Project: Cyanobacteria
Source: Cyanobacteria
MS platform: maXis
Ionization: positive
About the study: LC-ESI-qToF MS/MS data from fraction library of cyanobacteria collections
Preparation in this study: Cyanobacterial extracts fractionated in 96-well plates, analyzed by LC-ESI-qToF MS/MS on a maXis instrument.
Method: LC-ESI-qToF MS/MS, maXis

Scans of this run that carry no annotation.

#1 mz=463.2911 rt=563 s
107.966,68; 242.284,61; 262.911,97; 303.259,100; 335.288,79; 367.854,63; 403.321,91; 425.770,72; 461.280,100; 461.354,54

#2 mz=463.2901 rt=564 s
125.129,57; 158.961,56; 161.086,53; 167.005,94; 176.153,59; 219.089,61; 219.130,54; 242.287,51; 260.095,69; 266.889,63; 279.818,61; 284.807,79; 288.163,77; 295.192,61; 323.255,57; 335.220,71; 387.251,53; 393.251,56; 408.227,64; 445.362,59; 446.501,100; 460.924,56; 461.300,79

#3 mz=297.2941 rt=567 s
90.979,4; 111.114,5; 123.034,5; 124.045,4; 158.964,11; 184.207,4; 226.952,8; 227.857,4; 227.998,5; 236.011,4; 252.881,4; 255.257,4; 256.261,100; 257.265,19; 258.275,4; 263.815,5; 265.246,4; 279.112,4; 295.301,5

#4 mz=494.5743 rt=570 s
158.963,23; 179.106,35; 203.068,23; 220.932,34; 226.948,100; 257.188,24; 270.307,20; 285.176,20; 288.907,19; 304.848,24; 357.162,24; 362.933,32; 363.327,22; 366.216,21; 378.843,19; 381.292,35; 383.058,28; 394.961,23; 408.215,25; 451.282,20; 455.104,22; 457.123,34; 459.287,22; 465.772,24; 467.893,22; 471.806,19; 492.304,42; 492.547,20

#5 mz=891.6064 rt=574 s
385.838,4; 408.202,27; 409.211,7; 449.301,5; 465.276,100; 466.280,36; 466.533,17; 467.277,12; 467.362,4; 467.531,5; 816.387,5

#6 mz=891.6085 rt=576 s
90.973,6; 158.973,8; 227.959,6; 243.068,6; 288.916,6; 329.208,6; 374.899,7; 408.206,21; 409.205,11; 411.201,6; 447.330,7; 449.297,7; 463.303,7; 464.283,6; 465.276,100; 466.280,21; 466.534,27; 467.274,15; 467.532,11; 468.275,6; 469.259,6; 470.251,8; 564.299,9; 823.734,6; 824.746,9; 828.895,8; 834.762,7; 842.872,6

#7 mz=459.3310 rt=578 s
184.886,74; 203.176,49; 226.910,51; 230.901,51; 236.919,48; 254.901,64; 285.072,56; 320.861,58; 347.186,81; 361.195,60; 381.296,73; 389.266,51; 401.239,58; 408.295,70; 417.268,59; 419.226,53; 424.274,62; 427.375,56; 429.266,49; 436.534,52; 451.358,49; 456.251,58; 457.174,60; 457.304,100

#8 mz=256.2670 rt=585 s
134.071,55; 174.905,63; 213.010,60; 214.115,68; 214.905,62; 219.166,75; 233.051,68; 254.260,100

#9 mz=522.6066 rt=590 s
135.000,38; 165.091,56; 181.044,39; 184.892,52; 250.916,51; 252.879,56; 272.320,38; 301.138,55; 352.745,40; 388.861,29; 414.991,39; 456.830,45; 476.101,55; 520.357,44; 520.588,100

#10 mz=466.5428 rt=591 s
155.107,66; 198.188,65; 207.950,50; 212.240,40; 214.257,59; 242.286,100; 256.260,45; 283.059,49; 289.701,39; 325.674,46; 326.296,39; 332.815,37; 387.254,60; 394.834,45; 409.764,38; 417.008,46; 420.858,51; 423.315,37; 435.175,55; 463.863,41; 464.277,47; 464.309,51; 464.373,41; 464.450,41

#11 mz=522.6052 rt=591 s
141.126,61; 142.867,48; 184.881,51; 252.874,54; 254.872,50; 270.276,62; 270.304,100; 271.313,74; 315.228,52; 388.842,57; 389.848,39; 395.226,76; 396.235,76; 418.798,48; 456.829,73; 479.306,56; 520.576,67

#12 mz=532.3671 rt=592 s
158.960,44; 226.944,100; 236.127,29; 260.872,26; 264.919,29; 284.848,32; 307.879,34; 362.926,27; 367.269,42; 396.871,25; 415.389,35; 434.300,29; 440.311,34; 450.315,31; 454.477,34; 468.787,26; 481.287,30; 491.326,28; 521.345,38; 522.867,26; 529.393,27; 529.551,30; 529.817,30; 529.858,32; 530.378,25; 530.421,36; 530.486,27

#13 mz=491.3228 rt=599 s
200.871,33; 220.934,23; 226.962,36; 244.787,23; 250.160,32; 263.120,25; 265.168,28; 269.081,28; 271.313,29; 288.924,43; 309.995,23; 317.842,23; 356.903,46; 375.261,32; 430.203,22; 431.327,28; 449.297,29; 487.758,28; 488.335,64; 488.821,100; 489.330,23; 489.437,25; 489.785,27; 491.321,23

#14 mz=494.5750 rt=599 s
161.045,32; 171.075,32; 184.886,28; 226.949,100; 231.026,23; 242.281,85; 243.286,27; 270.320,23; 288.919,62; 291.174,24; 294.931,28; 307.677,28; 362.921,56; 404.132,28; 429.312,28; 430.902,23; 435.799,26; 446.846,24; 448.788,23; 450.712,28; 453.777,23; 455.258,33; 472.793,23; 487.741,31; 488.018,33; 491.321,23; 492.365,26; 492.549,44

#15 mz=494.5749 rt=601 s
158.963,23; 181.018,20; 220.935,32; 226.948,100; 242.284,45; 267.140,17; 270.315,24; 288.924,17; 289.790,22; 356.908,17; 357.145,17; 358.952,23; 395.160,26; 407.183,29; 441.862,18; 453.239,27; 454.238,24; 469.800,19; 471.791,21; 472.807,18; 486.942,24; 491.379,17; 491.507,18; 492.182,21; 492.350,20; 492.552,41

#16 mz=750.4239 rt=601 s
158.963,8; 226.959,8; 227.945,7; 277.141,13; 306.896,8; 324.857,11; 386.801,8; 391.182,7; 438.926,8; 447.305,13; 482.192,8; 498.908,9; 571.243,8; 672.710,7; 690.638,13; 691.297,9; 693.460,9; 694.944,11; 709.125,8; 709.377,100; 710.388,63; 711.380,61; 711.504,7; 712.380,25; 713.383,10; 721.684,10; 736.376,8; 747.909,14

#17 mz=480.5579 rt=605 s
107.966,57; 226.947,44; 228.230,54; 243.951,60; 255.229,46; 256.294,38; 322.870,43; 324.169,51; 330.826,57; 378.756,51; 418.234,43; 425.224,47; 425.331,59; 430.911,46; 441.321,57; 442.310,43; 444.322,85; 452.376,47; 464.525,53; 467.292,65; 471.808,47; 472.824,46; 477.319,100; 477.352,43; 478.267,48; 478.310,64; 478.372,59; 478.523,68

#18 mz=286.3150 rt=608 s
202.892,38; 210.120,48; 212.881,50; 236.898,35; 262.891,34; 268.304,35; 284.295,100

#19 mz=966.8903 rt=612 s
139.081,6; 226.949,20; 228.952,9; 288.919,6; 362.920,12; 365.037,6; 446.887,6; 456.830,8; 464.288,7; 489.306,6; 490.875,7; 493.557,8; 494.563,78; 495.296,100; 495.564,22; 496.302,42; 496.386,6; 496.566,15; 496.921,6; 497.143,6; 498.890,12; 522.595,6; 545.312,6; 560.908,6; 759.031,10; 851.056,6; 895.180,7; 914.211,8

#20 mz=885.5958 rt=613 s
301.135,5; 410.469,4; 413.266,42; 494.563,24; 495.298,100; 495.568,14; 496.300,37; 496.571,8; 497.308,7; 536.326,5

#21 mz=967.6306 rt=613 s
140.069,5; 158.964,5; 217.927,5; 226.947,17; 243.938,8; 253.869,7; 353.108,6; 362.913,6; 379.305,6; 413.262,6; 420.099,8; 421.781,5; 430.918,6; 476.743,7; 493.790,5; 494.564,38; 495.296,100; 495.569,19; 496.305,38; 497.294,6; 508.152,5; 579.361,6; 634.883,7; 692.824,10; 702.888,5; 755.804,6; 771.275,5; 852.509,7

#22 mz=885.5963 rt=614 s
174.942,7; 226.947,9; 253.873,5; 294.939,5; 299.155,5; 301.138,7; 409.064,5; 410.464,7; 413.264,48; 414.271,14; 430.924,6; 442.288,6; 456.830,5; 465.292,5; 466.528,8; 468.302,5; 492.536,7; 492.839,5; 493.397,6; 494.564,68; 495.297,100; 495.568,26; 496.300,50; 497.305,14; 517.532,6; 536.315,8; 537.328,6; 826.838,6

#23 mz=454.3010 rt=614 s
137.056,7; 169.846,9; 184.882,7; 189.028,8; 190.022,7; 238.903,6; 250.878,10; 288.923,8; 301.135,9; 302.137,8; 317.906,6; 320.862,5; 321.864,6; 346.782,6; 371.166,7; 410.103,10; 413.263,100; 413.407,8; 413.978,7; 414.176,7; 414.269,45; 415.265,13; 451.372,55; 452.277,6; 452.379,24; 452.466,5

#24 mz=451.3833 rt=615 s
135.074,23; 184.889,23; 186.125,34; 198.178,28; 226.951,27; 267.859,28; 292.869,22; 306.697,29; 336.288,20; 343.134,20; 349.084,28; 377.266,25; 402.949,23; 413.263,100; 414.265,44; 448.295,45; 449.475,20

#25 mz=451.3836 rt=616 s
200.849,12; 212.230,9; 228.953,14; 238.922,17; 259.015,9; 261.030,16; 263.134,10; 273.143,11; 355.417,12; 371.179,12; 381.072,9; 381.294,18; 382.302,10; 385.171,11; 391.277,10; 413.264,100; 414.267,19; 448.287,50; 448.886,11; 449.198,11; 449.278,11

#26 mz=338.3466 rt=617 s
97.103,30; 107.087,32; 111.118,43; 135.118,29; 137.129,32; 149.133,73; 151.145,34; 156.138,38; 170.150,31; 181.157,32; 191.175,27; 198.180,39; 212.201,38; 218.866,27; 221.219,34; 241.235,34; 247.248,34; 251.163,27; 254.248,36; 260.172,29; 265.263,38; 268.280,36; 296.326,32; 303.302,71; 304.304,30; 305.315,30; 321.116,37; 321.316,100

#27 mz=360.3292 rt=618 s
90.973,22; 158.166,17; 158.964,29; 226.948,100; 233.106,22; 292.109,17; 303.200,19; 312.859,17; 319.111,15; 358.357,36

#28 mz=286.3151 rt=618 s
113.133,5; 128.963,5; 150.079,5; 163.009,6; 183.064,6; 196.980,7; 208.919,5; 209.193,5; 209.968,6; 219.987,4; 220.938,5; 221.977,4; 229.040,5; 230.926,5; 242.851,4; 266.288,5; 275.787,4; 279.911,6; 284.293,100

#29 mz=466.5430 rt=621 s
118.934,49; 165.165,44; 242.279,100; 243.291,39; 254.047,38; 269.300,47; 270.312,37; 331.172,45; 341.204,39; 361.017,51; 377.203,51; 426.199,40; 462.775,43; 463.314,46; 464.433,41

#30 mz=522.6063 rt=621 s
130.155,46; 168.975,47; 184.890,100; 185.886,46; 197.125,42; 216.914,45; 252.879,59; 270.313,35; 271.316,40; 288.919,53; 298.305,49; 308.889,34; 317.909,42; 320.858,60; 341.270,36; 354.890,45; 385.179,34; 389.030,44; 413.244,45; 414.280,39; 430.917,34; 451.373,31; 479.498,39; 481.284,40; 486.277,45; 519.199,42; 520.538,34; 520.581,56

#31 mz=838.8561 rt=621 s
158.959,12; 176.973,8; 226.948,100; 263.017,8; 285.815,7; 294.936,8; 343.945,7; 356.895,8; 362.921,12; 364.930,9; 413.281,7; 415.270,8; 430.744,7; 430.916,15; 439.233,9; 446.811,9; 447.859,8; 451.366,9; 471.317,8; 498.904,15; 499.765,9; 502.504,9; 508.587,8; 566.886,14; 617.328,7; 673.028,7; 702.861,19; 783.773,9

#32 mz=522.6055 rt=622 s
184.885,61; 186.875,32; 216.053,29; 223.920,30; 226.948,29; 253.112,32; 270.315,64; 276.932,33; 318.858,36; 320.876,29; 362.933,29; 377.223,35; 386.863,35; 388.844,30; 413.257,49; 427.211,30; 451.368,71; 481.284,62; 481.348,31; 482.310,43; 485.453,30; 488.831,35; 490.752,46; 501.413,39; 520.348,34; 520.475,42; 520.537,30; 520.573,100

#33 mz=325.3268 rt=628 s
123.943,5; 137.077,7; 141.984,8; 158.955,9; 165.099,5; 195.177,7; 199.879,7; 243.885,5; 252.271,5; 266.281,15; 282.287,6; 284.293,100; 285.298,33; 285.980,6; 286.300,5; 311.315,6; 323.190,6

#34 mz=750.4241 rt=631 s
140.104,9; 158.957,8; 184.880,9; 203.017,9; 226.944,25; 227.953,8; 301.210,8; 306.905,8; 309.274,9; 311.922,8; 320.872,9; 362.944,11; 413.255,8; 482.357,8; 560.729,10; 581.308,10; 617.634,9; 618.758,10; 655.316,8; 672.749,9; 702.861,8; 709.378,100; 709.589,9; 710.381,60; 711.006,10; 711.379,50; 712.384,31; 713.378,17

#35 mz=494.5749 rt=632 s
163.113,14; 177.108,9; 189.872,10; 226.949,100; 242.286,10; 243.282,11; 249.170,9; 270.307,9; 288.920,9; 294.864,9; 305.812,12; 316.785,12; 330.228,9; 336.266,13; 362.938,18; 371.155,10; 381.289,13; 388.988,13; 407.171,10; 426.208,10; 428.233,15; 451.788,9; 452.806,10; 469.807,9; 488.828,9; 489.801,11; 491.519,10; 492.541,39

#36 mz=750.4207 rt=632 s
158.968,10; 226.950,15; 252.875,8; 253.870,8; 263.127,9; 362.938,9; 414.262,8; 446.118,10; 446.871,8; 466.895,8; 474.964,8; 498.908,9; 631.449,9; 645.141,8; 681.046,8; 693.339,9; 694.343,9; 695.350,12; 703.042,8; 709.177,10; 709.381,100; 709.480,9; 710.311,12; 710.382,58; 711.379,58; 711.446,11; 712.383,21; 747.846,10

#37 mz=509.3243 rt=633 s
158.961,55; 203.066,45; 226.951,100; 266.889,57; 270.327,45; 282.314,51; 286.324,51; 288.930,49; 289.790,47; 295.942,39; 298.110,41; 301.169,52; 306.892,67; 308.888,45; 346.797,43; 347.784,36; 362.930,39; 366.926,49; 371.159,43; 439.113,55; 439.154,43; 440.144,38; 453.794,38; 467.799,49; 468.350,37; 471.720,47; 471.793,44; 485.787,39

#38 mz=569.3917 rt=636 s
106.944,10; 144.071,11; 158.964,29; 183.096,8; 184.886,9; 226.949,96; 227.961,19; 252.833,11; 283.263,11; 284.286,10; 294.937,16; 361.187,9; 362.133,10; 362.887,9; 362.924,100; 363.922,11; 364.923,8; 366.216,9; 366.803,10; 430.905,39; 431.908,8; 432.913,10; 471.343,8; 486.896,9; 502.494,11; 504.229,10; 526.325,8; 567.372,13

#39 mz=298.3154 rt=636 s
97.088,45; 137.135,71; 154.077,60; 184.887,100; 203.000,48; 252.877,51; 295.164,67

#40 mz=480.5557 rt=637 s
174.939,46; 182.186,40; 226.946,58; 228.266,38; 230.264,37; 254.282,34; 256.264,100; 257.267,50; 261.914,41; 270.314,45; 284.296,43; 294.932,45; 298.301,40; 311.121,50; 343.144,46; 344.934,43; 372.793,50; 411.180,40; 413.273,36; 441.316,55; 442.296,85; 443.313,42; 447.064,39; 462.424,37; 465.532,51; 477.360,40; 478.352,35

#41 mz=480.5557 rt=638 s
102.091,100; 150.098,50; 178.918,31; 186.015,38; 226.950,37; 228.224,38; 229.233,31; 230.931,44; 242.282,46; 243.934,38; 256.255,91; 256.297,50; 257.268,55; 358.800,31; 365.078,35; 371.161,40; 372.166,37; 392.369,46; 405.356,37; 413.252,58; 418.276,32; 440.981,35; 441.297,65; 445.793,53; 450.229,46; 477.316,36; 477.403,39; 478.547,31

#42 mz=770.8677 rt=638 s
158.961,45; 160.964,7; 200.946,8; 226.949,100; 226.983,8; 227.955,8; 294.941,13; 345.152,8; 361.001,9; 376.344,8; 381.338,11; 430.911,40; 431.931,9; 444.382,8; 454.848,8; 465.115,9; 480.497,10; 498.902,26; 498.954,20; 499.906,12; 566.883,17; 569.381,17; 634.870,9; 635.870,8; 702.847,12; 718.192,7; 766.477,8; 770.872,12

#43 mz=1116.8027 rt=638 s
158.961,19; 226.947,66; 268.898,9; 313.181,9; 352.897,11; 362.929,19; 408.849,9; 445.990,10; 502.880,9; 507.195,9; 525.822,11; 566.888,9; 567.897,9; 569.375,100; 570.380,17; 570.850,10; 571.378,19; 610.408,14; 648.231,11; 692.828,10; 728.846,12; 847.307,11; 861.544,9; 934.682,9; 957.726,16; 1018.038,9; 1064.614,9; 1072.715,11

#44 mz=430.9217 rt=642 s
158.962,12; 178.996,6; 184.881,13; 226.951,100; 227.952,14; 228.952,9; 250.882,4; 252.881,5; 253.873,4; 294.936,8; 295.932,4; 305.022,5; 311.302,5; 320.862,7; 372.376,5; 388.866,5; 391.189,4; 428.727,6; 429.274,7; 429.311,5; 429.324,7

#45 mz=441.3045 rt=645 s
156.984,5; 158.960,7; 167.063,9; 171.117,6; 226.948,5; 239.900,5; 244.282,6; 270.300,9; 306.888,6; 313.048,7; 364.759,6; 371.167,6; 372.167,10; 376.979,5; 381.354,6; 383.249,7; 390.201,9; 406.214,8; 423.282,5; 438.286,8; 438.319,5; 438.403,12; 438.501,100; 438.769,9; 439.146,6; 439.257,6; 439.311,6; 439.502,65

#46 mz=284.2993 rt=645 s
117.956,67; 174.000,75; 228.142,74; 243.878,59; 268.301,80; 282.166,100

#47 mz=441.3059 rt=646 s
158.963,12; 162.998,9; 214.245,10; 242.280,8; 247.225,8; 260.890,7; 262.897,9; 269.225,10; 271.299,8; 276.931,10; 286.296,9; 302.960,8; 306.896,11; 307.903,10; 312.917,8; 315.168,10; 333.166,8; 371.165,13; 389.167,12; 396.132,7; 398.123,8; 438.334,9; 438.499,100; 438.744,12; 439.142,6; 439.285,8; 439.335,6; 439.503,63

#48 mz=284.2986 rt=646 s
95.083,68; 117.959,82; 177.128,80; 199.139,88; 200.946,85; 202.994,100; 227.223,67; 247.174,87; 266.284,85; 269.260,90; 282.162,82

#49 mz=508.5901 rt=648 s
175.946,35; 188.098,44; 208.930,35; 226.255,31; 226.948,100; 231.922,35; 239.231,44; 262.855,35; 270.988,28; 285.804,28; 306.894,65; 308.881,30; 315.160,30; 326.335,33; 328.821,40; 362.921,27; 371.155,28; 374.790,31; 379.909,28; 432.906,27; 433.805,28; 439.165,37; 441.297,86; 442.311,32; 453.745,29; 505.314,33; 506.502,40; 506.555,59

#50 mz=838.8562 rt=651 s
158.961,16; 198.952,7; 225.081,7; 226.950,100; 227.954,11; 294.933,8; 344.810,9; 362.929,24; 421.219,10; 430.911,20; 434.998,7; 467.541,7; 523.168,7; 564.726,7; 566.891,32; 566.951,8; 568.882,8; 570.945,9; 634.879,15; 635.881,7; 645.415,7; 702.857,28; 703.864,7; 772.898,7; 825.576,7; 835.442,8; 835.575,8; 838.859,7

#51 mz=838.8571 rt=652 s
158.963,15; 226.949,100; 228.956,14; 264.929,7; 294.936,17; 313.267,9; 353.093,8; 360.893,8; 362.927,24; 420.793,8; 421.330,7; 430.910,17; 447.919,8; 456.839,8; 466.869,8; 498.897,12; 503.506,8; 515.890,7; 536.812,11; 566.890,26; 578.788,8; 582.851,9; 634.880,14; 635.863,10; 700.838,10; 702.857,26; 773.805,8; 793.759,9
